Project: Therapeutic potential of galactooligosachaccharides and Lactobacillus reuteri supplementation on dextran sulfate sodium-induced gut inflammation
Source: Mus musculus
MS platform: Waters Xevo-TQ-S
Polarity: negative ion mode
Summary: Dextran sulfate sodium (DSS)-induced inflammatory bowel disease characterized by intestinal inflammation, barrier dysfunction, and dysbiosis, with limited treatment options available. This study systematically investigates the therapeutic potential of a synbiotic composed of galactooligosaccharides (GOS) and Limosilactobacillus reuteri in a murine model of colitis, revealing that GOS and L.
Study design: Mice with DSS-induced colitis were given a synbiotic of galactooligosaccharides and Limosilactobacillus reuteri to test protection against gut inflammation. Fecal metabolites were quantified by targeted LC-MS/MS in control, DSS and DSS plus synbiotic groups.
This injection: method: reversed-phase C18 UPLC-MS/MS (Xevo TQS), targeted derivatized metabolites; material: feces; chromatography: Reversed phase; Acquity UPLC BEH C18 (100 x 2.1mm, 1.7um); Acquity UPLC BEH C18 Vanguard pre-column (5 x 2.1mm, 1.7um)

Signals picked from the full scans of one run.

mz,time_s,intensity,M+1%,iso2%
264.100,495,1.1e5,-,-
281.100,495,1.0e4,-,-
599.000,495,3.5e3,-,-
528.000,496,9.9e4,-,-
550.100,496,1.8e4,-,-
526.080,497,1.5e4,-,-
281.100,497,1.7e4,-,-
357.400,498,5.9e6,-,-
360.400,498,2.5e4,-,-
278.100,499,7.6e3,-,-
264.100,500,1.4e4,-,-
599.000,501,4.8e4,-,-
528.000,501,3.8e4,-,-
526.080,501,8.7e3,-,-
278.100,502,8.8e3,-,-
540.000,503,5.2e4,-,-
542.200,503,3.5e4,-,-
278.100,505,5.5e3,-,-
281.100,505,7.8e3,-,-
547.200,506,5.8e3,-,-
526.080,507,4.9e4,-,-
264.100,509,1.8e4,-,-
599.000,509,1.9e4,-,-
278.100,509,2.0e3,-,-
528.000,510,4.2e4,-,-
360.400,510,2.4e2,-,-
603.000,510,2.4e4,-,-
281.100,511,7.3e3,-,-
528.000,513,4.5e4,-,-
540.000,514,3.2e4,-,-
526.080,514,5.4e3,-,-
281.100,515,3.9e3,-,-
357.400,515,1.5e4,-,-
542.200,517,9.3e5,-,-
528.000,517,1.4e4,-,-
278.100,517,2.8e4,-,-
264.100,517,2.7e4,-,-
564.100,517,2.3e3,-,-
281.100,518,3.9e3,-,-
550.100,518,7.1e3,-,-
